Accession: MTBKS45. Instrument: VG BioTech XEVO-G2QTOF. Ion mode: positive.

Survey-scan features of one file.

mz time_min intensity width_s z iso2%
158.155 7.21 3.1e2 1 - -
158.001 7.22 4.1e2 1 - -
169.980 7.22 3.0e2 1 - -
159.962 7.22 3.6e2 0 - -
137.985 7.23 3.2e2 1 - -
111.522 7.23 4.7e2 3 - -
156.967 7.24 2.6e2 1 - -
199.987 7.24 4.7e2 1 - -
110.522 7.24 3.0e2 1 - -
158.155 7.25 3.0e2 1 - -
184.986 7.25 3.9e2 2 - -
111.524 7.25 3.4e2 1 - -
137.989 7.26 3.1e2 1 - -
158.002 7.26 3.3e2 2 - -
139.988 7.27 2.6e2 4 - -
182.985 7.27 6.1e2 2 - -
113.964 7.27 2.7e2 3 - -
169.980 7.27 3.6e2 1 - -
156.965 7.27 3.2e2 2 - -
159.967 7.27 3.1e2 1 - -
223.066 7.28 2.9e2 0 - -
169.976 7.28 4.4e2 1 - -
184.983 7.28 3.2e2 1 - -
141.964 7.29 4.3e2 1 - -
184.990 7.29 3.8e2 1 - -
158.006 7.29 3.1e2 1 - -
223.987 7.29 2.7e2 1 - -
154.990 7.30 4.3e2 1 - -
223.066 7.30 3.2e2 1 - -
141.959 7.30 6.0e2 0 - -
169.980 7.30 2.7e2 2 - -
199.991 7.30 3.6e2 1 - -
111.524 7.30 3.1e2 1 - -
159.962 7.31 2.7e2 1 - -
141.001 7.31 4.4e2 1 - -
137.987 7.31 3.8e2 2 - -
130.009 7.31 3.0e2 1 - -
169.976 7.31 3.3e2 1 - -
335.062 7.32 3.1e2 3 - -
158.027 7.32 4.6e2 4 1 -
110.520 7.32 3.0e2 1 - -
199.988 7.33 4.9e2 4 - -
182.985 7.33 5.8e2 7 - -
184.987 7.33 4.3e2 4 - -
169.978 7.34 3.8e2 1 - -
112.521 7.34 2.7e2 1 - -
159.963 7.35 3.5e2 1 - -
249.200 7.35 2.7e2 1 - -
139.988 7.35 3.0e2 3 - -
113.018 7.36 3.2e2 1 - -
171.146 7.36 3.0e2 1 - -
154.990 7.36 3.5e2 1 - -
126.972 7.36 3.1e2 1 - -
110.520 7.36 3.2e2 1 - -
111.521 7.36 4.6e2 1 - -
214.088 7.37 3.5e2 2 - -
110.523 7.37 2.7e2 2 - -
186.980 7.38 3.0e2 2 - -
141.961 7.38 4.1e2 1 - -
171.993 7.39 3.6e2 2 - -
158.006 7.39 3.2e2 1 - -
184.985 7.39 4.6e2 3 - -
113.963 7.39 3.4e2 3 - -
169.981 7.40 2.8e2 1 - -
128.949 7.40 3.2e2 1 - -
110.520 7.40 2.6e2 0 - -
184.989 7.41 3.9e2 2 - -
112.520 7.41 2.6e2 1 - -
110.521 7.41 3.0e2 2 - -
223.990 7.41 2.9e2 2 - -
182.988 7.41 3.5e2 1 - -
171.995 7.41 3.5e2 1 - -
158.003 7.42 3.8e2 1 - -
159.964 7.42 2.7e2 2 - -
141.959 7.42 5.3e2 3 - -
199.992 7.43 2.7e2 1 - -
112.519 7.43 2.8e2 1 - -
171.149 7.44 2.9e2 1 - -
141.962 7.44 3.4e2 1 - -
169.977 7.44 3.1e2 3 - -
158.004 7.44 3.6e2 2 - -
113.018 7.45 3.0e2 2 - -
159.968 7.46 2.9e2 1 - -
130.009 7.46 3.7e2 1 - -
182.964 7.46 3.0e2 1 - -
128.953 7.46 3.9e2 1 - -
169.974 7.47 2.8e2 1 - -
137.986 7.48 2.9e2 0 - -
154.990 7.48 4.2e2 2 - -
169.978 7.48 3.6e2 1 - -
158.003 7.49 3.5e2 2 - -
199.989 7.50 5.7e2 2 - -
171.994 7.50 4.4e2 1 - -
158.003 7.51 3.2e2 1 - -
159.966 7.51 3.0e2 4 - -
141.959 7.52 4.0e2 1 - -
184.985 7.52 5.2e2 4 - -
113.017 7.52 3.6e2 1 - -
130.009 7.52 2.9e2 1 - -
111.522 7.53 4.5e2 2 - -
